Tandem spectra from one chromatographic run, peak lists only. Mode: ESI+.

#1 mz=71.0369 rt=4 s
{56.9653; 100 | 67.5103; 20 | 55.0548; 15 | 60.9582; 5 | 57.0578; 5 | 58.5051; 3}

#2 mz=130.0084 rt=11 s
{122.0195; 100 | 72.9374; 77 | 113.9639; 53 | 99.0033; 52 | 90.9477; 43 | 86.0966; 22 | 97.0097; 17 | 88.0044; 12 | 108.9584; 11 | 125.9613; 10 | 90.9034; 9 | 89.0030; 7 | 115.9643; 7 | 88.0227; 6 | 107.9518; 6 | 98.0084; 5 | 71.9296; 5 | 89.9409; 4 | 73.9386; 3 | 123.0244; 3 | 84.9604; 3}

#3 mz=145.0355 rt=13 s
{122.0195; 100 | 100.1122; 51 | 84.9598; 20 | 121.9664; 18 | 97.0077; 9 | 118.9676; 8 | 99.0441; 6 | 123.9647; 6 | 102.9704; 5 | 101.1155; 4 | 62.9295; 3 | 124.0155; 3 | 123.0232; 3 | 120.9810; 3 | 72.0811; 3 | 116.9734; 2 | 127.0403; 2 | 119.9767; 2 | 90.9486; 2 | 55.9353; 2}

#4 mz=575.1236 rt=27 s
{307.0432; 100 | 175.0019; 21 | 308.0461; 13 | 309.0417; 7 | 174.0390; 4 | 306.0806; 3 | 137.0460; 2 | 485.3024; 2 | 152.0568; 2}

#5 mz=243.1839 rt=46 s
{104.1071; 100 | 112.0507; 48 | 113.0347; 20 | 105.1116; 5 | 128.0710; 5 | 76.0396; 4 | 98.9853; 4 | 120.0673; 3 | 70.0661; 2 | 199.9934; 2 | 179.0513; 2 | 86.0974; 2}

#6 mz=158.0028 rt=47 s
{125.0028; 100 | 97.0077; 34 | 106.9920; 33 | 128.9509; 24 | 113.9638; 21 | 146.9616; 20 | 55.9349; 20 | 131.9745; 13 | 135.9456; 12 | 153.9561; 10 | 125.9613; 7 | 90.9477; 7 | 72.9374; 7 | 88.9694; 6 | 70.0655; 5 | 78.9972; 5 | 107.9518; 3 | 57.0704; 3 | 113.0723; 3 | 111.0760; 3 | 108.9597; 2}

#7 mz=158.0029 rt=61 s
{125.0028; 100 | 97.0077; 37 | 106.9920; 33 | 128.9510; 27 | 55.9349; 23 | 146.9615; 21 | 113.9639; 20 | 135.9456; 15 | 131.9745; 12 | 153.9560; 11 | 90.9477; 9 | 125.9613; 8 | 72.9374; 6 | 88.9685; 6 | 132.0826; 5 | 78.9973; 5 | 107.9505; 5 | 108.9583; 3 | 130.0653; 3 | 57.0704; 2 | 114.9729; 2 | 111.9686; 2}

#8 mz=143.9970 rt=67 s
{122.0194; 100 | 84.9598; 47 | 102.9704; 13 | 121.9663; 11 | 100.1122; 9 | 97.0077; 8 | 120.0239; 8 | 120.9810; 8 | 99.0442; 7 | 116.9721; 5 | 98.0604; 3 | 71.0495; 3 | 118.0666; 2}

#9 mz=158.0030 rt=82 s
{125.0028; 100 | 97.0077; 35 | 106.9921; 33 | 128.9510; 32 | 55.9349; 26 | 146.9616; 25 | 113.9639; 20 | 135.9457; 15 | 153.9561; 13 | 131.9746; 13 | 125.9613; 9 | 90.9478; 8 | 72.9374; 7 | 88.9685; 6 | 78.9972; 5 | 107.9506; 5 | 108.9584; 3 | 114.9719; 2 | 73.9453; 2}

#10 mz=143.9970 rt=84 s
{122.0194; 100 | 84.9598; 49 | 121.9663; 14 | 102.9703; 13 | 120.0238; 9 | 100.1120; 8 | 120.9811; 8 | 102.0009; 7 | 99.0442; 7 | 97.0077; 7 | 116.9721; 4 | 71.0495; 4}

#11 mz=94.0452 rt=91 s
{71.0294; 100 | 80.0345; 34 | 72.0281; 16 | 67.0545; 12 | 56.9652; 10 | 84.0159; 7 | 75.0105; 5 | 81.0338; 4 | 64.9555; 3 | 71.0738; 2 | 68.0502; 2 | 57.0342; 2}

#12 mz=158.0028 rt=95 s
{125.0027; 100 | 97.0076; 40 | 106.9920; 34 | 128.9509; 33 | 146.9615; 27 | 55.9349; 26 | 113.9638; 17 | 135.9456; 13 | 153.9559; 13 | 125.9612; 9 | 131.9745; 8 | 90.9477; 8 | 72.9374; 8 | 88.9685; 6 | 78.9972; 5 | 107.9517; 5 | 95.0855; 4 | 108.9584; 3 | 57.0704; 2 | 114.9718; 2 | 73.9459; 2}

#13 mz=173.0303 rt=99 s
{150.0143; 100 | 122.0195; 61 | 139.0757; 30 | 149.9404; 24 | 148.9790; 19 | 128.0165; 18 | 156.1041; 18 | 86.0059; 16 | 111.0807; 13 | 132.0049; 12 | 83.0866; 12 | 129.9975; 11 | 128.1087; 10 | 132.0133; 9 | 99.0042; 9 | 130.9684; 9 | 131.9314; 5 | 107.9517; 4 | 90.9039; 4 | 167.9738; 4 | 100.1128; 3 | 155.0722; 3 | 97.0655; 3 | 132.9041; 3 | 138.0934; 3 | 55.0550; 3 | 95.0863; 3 | 84.9604; 3}

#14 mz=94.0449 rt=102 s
{71.0294; 100 | 80.0345; 35 | 72.0281; 19 | 56.9653; 9 | 67.0551; 6 | 84.0157; 6 | 81.0340; 5 | 64.9555; 2}

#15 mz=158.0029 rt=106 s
{125.0027; 100 | 97.0076; 38 | 106.9920; 36 | 128.9509; 28 | 55.9349; 24 | 146.9615; 22 | 135.9456; 15 | 113.9638; 14 | 153.9560; 12 | 131.9744; 9 | 125.9613; 8 | 90.9476; 7 | 88.9685; 7 | 72.9374; 6 | 78.9971; 5 | 107.9505; 5 | 108.9595; 2}

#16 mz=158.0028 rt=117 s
{125.0027; 100 | 97.0076; 37 | 106.9920; 34 | 128.9509; 26 | 146.9615; 24 | 55.9349; 23 | 135.9456; 14 | 153.9560; 13 | 113.9638; 12 | 131.9744; 10 | 125.9612; 9 | 90.9477; 7 | 88.9685; 7 | 72.9374; 6 | 78.9972; 5 | 107.9517; 5 | 108.9596; 2 | 114.9716; 2}

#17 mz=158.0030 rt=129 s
{125.0027; 100 | 97.0076; 40 | 106.9920; 33 | 128.9509; 29 | 55.9349; 27 | 146.9614; 22 | 135.9456; 13 | 153.9559; 12 | 113.9638; 10 | 125.9611; 8 | 131.9744; 7 | 72.9373; 6 | 88.9684; 6 | 90.9486; 6 | 78.9971; 6 | 107.9504; 5 | 108.9597; 3 | 73.9452; 2}

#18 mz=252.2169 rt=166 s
{101.0608; 100 | 136.0634; 90 | 95.0861; 85 | 59.0499; 76 | 229.0789; 70 | 57.0706; 69 | 222.1149; 60 | 71.0863; 58 | 195.1023; 55 | 197.1203; 50 | 201.1478; 48 | 83.0861; 47 | 84.9607; 47 | 105.0715; 41 | 67.0550; 41 | 54.0757; 34}

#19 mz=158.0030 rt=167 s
{125.0027; 100 | 97.0076; 41 | 106.9920; 33 | 128.9509; 28 | 146.9615; 23 | 55.9349; 22 | 135.9456; 15 | 153.9559; 13 | 131.9745; 9 | 90.9476; 9 | 113.9638; 8 | 125.9612; 8 | 88.9685; 6 | 78.9979; 5 | 72.9374; 5 | 107.9505; 5 | 149.9868; 2 | 114.9730; 2 | 105.9359; 2}

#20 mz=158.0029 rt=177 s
{125.0027; 100 | 97.0076; 42 | 106.9920; 32 | 146.9615; 28 | 128.9509; 27 | 55.9349; 26 | 135.9455; 16 | 153.9560; 11 | 113.9639; 10 | 90.9477; 8 | 131.9744; 8 | 125.9610; 7 | 72.9374; 6 | 88.9684; 5 | 107.9506; 5 | 78.9980; 4 | 108.9595; 3 | 57.0707; 2 | 149.9870; 2}

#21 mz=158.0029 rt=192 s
{125.0027; 100 | 97.0076; 45 | 106.9920; 35 | 128.9509; 33 | 55.9349; 26 | 146.9614; 24 | 135.9456; 18 | 113.9637; 10 | 153.9558; 9 | 90.9476; 9 | 125.9611; 8 | 131.9744; 8 | 78.9971; 6 | 72.9373; 6 | 88.9685; 6 | 107.9506; 5 | 108.9590; 2}

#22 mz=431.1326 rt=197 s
{409.1383; 100 | 166.1362; 86 | 60.0816; 34 | 400.1379; 25 | 185.1002; 17 | 199.1158; 13 | 410.1460; 12 | 67.0423; 10 | 422.1355; 9 | 330.1165; 8 | 140.0420; 8 | 228.1026; 7 | 137.0074; 7 | 78.0880; 6 | 62.0802; 6 | 55.9374; 5}

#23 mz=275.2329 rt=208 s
{157.0496; 100 | 212.1646; 36 | 133.0495; 20 | 129.0198; 12 | 105.0191; 8 | 213.1708; 5 | 137.0467; 4 | 139.0040; 4 | 168.9925; 3 | 213.0784; 3 | 81.0704; 2 | 138.0166; 2 | 95.0864; 2 | 185.0444; 2}

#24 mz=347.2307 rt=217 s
{347.2305; 100 | 136.0621; 28 | 95.0866; 2 | 273.7855; 2 | 275.2834; 2}

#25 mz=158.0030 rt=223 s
{125.0027; 100 | 97.0076; 47 | 106.9920; 38 | 55.9349; 35 | 128.9509; 34 | 146.9614; 33 | 135.9456; 20 | 153.9560; 16 | 125.9627; 12 | 131.9743; 11 | 90.9486; 10 | 72.9381; 9 | 107.9504; 9 | 88.9684; 8 | 113.9642; 8 | 78.9979; 6 | 117.9604; 4 | 149.9868; 2}

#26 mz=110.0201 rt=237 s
{87.0041; 100 | 88.0042; 18 | 97.0095; 16 | 96.0093; 16 | 56.9652; 4 | 77.9988; 4 | 88.0231; 4 | 72.9373; 3 | 86.0065; 3 | 90.9477; 3 | 79.0180; 2}

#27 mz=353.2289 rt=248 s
{353.2297; 100 | 308.9028; 14 | 123.0816; 5 | 349.1030; 5 | 241.7713; 4 | 105.0712; 3 | 97.9457; 3}

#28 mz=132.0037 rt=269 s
{122.0194; 100 | 88.0043; 63 | 97.0095; 61 | 86.0965; 51 | 99.0043; 46 | 89.0029; 38 | 98.0072; 34 | 88.0237; 24 | 115.9642; 17 | 117.9597; 9 | 113.9652; 7 | 106.0160; 6 | 87.0051; 6 | 105.0711; 5 | 56.9656; 5 | 72.9381; 5 | 90.0017; 5 | 116.9733; 5 | 60.0451; 3 | 62.9298; 2 | 90.9482; 2}

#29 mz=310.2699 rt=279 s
{310.2709; 100 | 209.1174; 89 | 237.1118; 75 | 57.0703; 17 | 255.1226; 15 | 210.1206; 10 | 238.1190; 8 | 293.1767; 5 | 237.0899; 4 | 153.0560; 3 | 181.0519; 3 | 111.0453; 3 | 104.1078; 2 | 95.0860; 2 | 210.1049; 2 | 250.0658; 2}

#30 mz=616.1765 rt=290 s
{616.1766; 100 | 557.1633; 44 | 558.1661; 20 | 498.1503; 11 | 499.1535; 4 | 559.1682; 3 | 543.1470; 1}

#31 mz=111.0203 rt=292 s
{88.0043; 100 | 87.0041; 82 | 97.0096; 74 | 89.0019; 47 | 98.0072; 34 | 96.0093; 11 | 95.0603; 9 | 106.0148; 7 | 56.9653; 6 | 77.9989; 3 | 90.9476; 3 | 72.9374; 3 | 79.0180; 3 | 60.0448; 2}

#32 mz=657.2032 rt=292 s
{616.1765; 100 | 617.1795; 49 | 557.1631; 28 | 558.1660; 14 | 618.1815; 8 | 498.1501; 5}

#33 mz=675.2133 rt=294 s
{616.1765; 100 | 184.0736; 52 | 617.1777; 39 | 557.1629; 28 | 558.1773; 13 | 86.0973; 12 | 59.0497; 4 | 84.0814; 4 | 72.0816; 4 | 70.0661; 3 | 498.1578; 3 | 572.5754; 3 | 185.0794; 3 | 101.0207; 2 | 321.7281; 2 | 319.0135; 2}

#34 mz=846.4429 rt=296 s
{119.0857; 100 | 135.0806; 32 | 415.2116; 11 | 120.0890; 9 | 107.0855; 4 | 69.0338; 4 | 281.1375; 4 | 129.0547; 3 | 147.0655; 3 | 416.2147; 3 | 136.0843; 3}

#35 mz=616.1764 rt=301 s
{616.1765; 100 | 557.1629; 45 | 558.1658; 21 | 498.1506; 9 | 499.1537; 4 | 559.1699; 3 | 543.1497; 1}

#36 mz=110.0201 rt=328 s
{87.0041; 100 | 88.0042; 66 | 97.0096; 49 | 96.0093; 12 | 89.0019; 6 | 77.9989; 6 | 98.0071; 4 | 86.0065; 3 | 72.9374; 3 | 106.0149; 3}

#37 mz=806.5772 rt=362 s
{184.0735; 100 | 86.0965; 19 | 146.9819; 17 | 125.0000; 5 | 185.0772; 5 | 95.0857; 3 | 60.0812; 2}

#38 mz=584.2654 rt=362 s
{299.1383; 100 | 286.1306; 31 | 300.1416; 22 | 227.1178; 9 | 287.1341; 7 | 584.2621; 5 | 271.1117; 5 | 211.0900; 5 | 297.1226; 5 | 269.1037; 4 | 271.1476; 3 | 224.1104; 3 | 213.1030; 3 | 285.1220; 2 | 298.1271; 2}

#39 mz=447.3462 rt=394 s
{155.0105; 100 | 183.0419; 91 | 98.9842; 41 | 149.0247; 10 | 143.0675; 6 | 168.1418; 6 | 327.3715; 6 | 177.8680; 5 | 52.9502; 4}

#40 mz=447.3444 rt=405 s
{183.0419; 100 | 155.0104; 80 | 98.9852; 24 | 184.0472; 5 | 106.8620; 3 | 149.0248; 3 | 140.0396; 3}

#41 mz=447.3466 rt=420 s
{183.0420; 100 | 155.0105; 94 | 98.9842; 35 | 184.0480; 9 | 57.0706; 2}

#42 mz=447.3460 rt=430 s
{183.0418; 100 | 155.0104; 68 | 98.9852; 30 | 184.0483; 8 | 82.9904; 3 | 83.0863; 2}

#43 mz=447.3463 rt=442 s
{183.0420; 100 | 155.0105; 72 | 98.9853; 30 | 184.0465; 3 | 260.1475; 2 | 184.1465; 2 | 311.9255; 2}

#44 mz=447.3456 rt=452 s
{183.0420; 100 | 155.0103; 83 | 98.9853; 27 | 98.9793; 5 | 315.7547; 5 | 184.0470; 4 | 278.8892; 4 | 282.7479; 4 | 62.0699; 4 | 57.0707; 3}

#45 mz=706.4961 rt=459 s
{495.2662; 100 | 439.2035; 73 | 383.1409; 43 | 551.3293; 37 | 184.0735; 37 | 496.2692; 35 | 607.3899; 30 | 57.0703; 24 | 440.2069; 22 | 663.4526; 17 | 327.0773; 16 | 552.3342; 16 | 608.3940; 14 | 384.1444; 12 | 664.4576; 9 | 86.0973; 4 | 495.1968; 3 | 497.2806; 3 | 495.1619; 3 | 125.0012; 3 | 496.1998; 2 | 328.0835; 2}

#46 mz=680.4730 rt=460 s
{495.2665; 100 | 439.2032; 55 | 551.3294; 47 | 607.3909; 45 | 383.1410; 36 | 496.2694; 32 | 663.4525; 24 | 608.3950; 22 | 57.0703; 20 | 664.4568; 18 | 440.2054; 17 | 552.3305; 16 | 327.0764; 13 | 384.1447; 8 | 497.2819; 6 | 495.1980; 3 | 609.4031; 3}

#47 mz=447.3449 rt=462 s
{183.0418; 100 | 155.0103; 77 | 98.9842; 32 | 440.3182; 5 | 96.1294; 5 | 213.7772; 5 | 58.0660; 5 | 200.1393; 4 | 159.1378; 4 | 58.0141; 4 | 131.9466; 4 | 54.9692; 3}

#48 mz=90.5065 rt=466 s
{88.0042; 100 | 89.0018; 47 | 87.0040; 16 | 57.9352; 13 | 72.9373; 8 | 59.9306; 6 | 84.9457; 5 | 74.9376; 3 | 86.9412; 2 | 56.9652; 2}

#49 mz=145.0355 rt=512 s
{122.0194; 100 | 121.9663; 31 | 84.9598; 19 | 118.9675; 13 | 99.0441; 10 | 123.9646; 10 | 97.0077; 8 | 102.9703; 5 | 119.9752; 5 | 62.9295; 4 | 100.1121; 4 | 55.9350; 3 | 120.9812; 3 | 90.9478; 3 | 116.9722; 3 | 72.0810; 3 | 127.0389; 2 | 124.0154; 2 | 71.0499; 2 | 103.9566; 2 | 123.0243; 2}

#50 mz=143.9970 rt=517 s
{122.0194; 100 | 84.9598; 60 | 121.9663; 28 | 116.9720; 18 | 102.9702; 17 | 120.9809; 11 | 99.0440; 10 | 97.0076; 8 | 120.0237; 7 | 113.9638; 6 | 118.9677; 5 | 100.1121; 5 | 72.9374; 5 | 117.9798; 4 | 90.9476; 4 | 114.9657; 4 | 62.9294; 4 | 132.9769; 3 | 131.9748; 3 | 115.9631; 3 | 73.9378; 3 | 56.9652; 2 | 71.0493; 2 | 103.9557; 2 | 104.0090; 2 | 127.0389; 2}

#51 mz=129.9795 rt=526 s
{122.0194; 100 | 72.9374; 95 | 113.9638; 61 | 99.0032; 52 | 90.9476; 50 | 86.0965; 22 | 125.9611; 21 | 97.0097; 18 | 88.0042; 17 | 108.9583; 15 | 107.9504; 13 | 71.9296; 11 | 89.0020; 10 | 90.9033; 10 | 98.0072; 8 | 89.9398; 8 | 88.0216; 6 | 115.9656; 6 | 84.9607; 3 | 73.9384; 3 | 123.0242; 2}

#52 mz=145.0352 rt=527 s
{122.0194; 100 | 121.9663; 25 | 84.9598; 18 | 123.9645; 9 | 99.0440; 8 | 97.0077; 7 | 118.9674; 6 | 100.1120; 6 | 102.9703; 5 | 62.9294; 4 | 124.0152; 4 | 120.9811; 3 | 123.0231; 3 | 119.9754; 2 | 103.9557; 2 | 72.0810; 2}

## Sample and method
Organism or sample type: Mus musculus
Instrument: Q-Exactive
Preparation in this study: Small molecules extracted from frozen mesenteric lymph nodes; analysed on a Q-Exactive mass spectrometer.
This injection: genotype: LDLR knockout; time: 4 weeks; latitude and longitude as deposited: 32.84 N, 117.26 W; material: mesenteric lymph node; medium: high-fat diet; treatment: room air control
Dataset: Mouse Mesenteric Lymph Node Metabolites
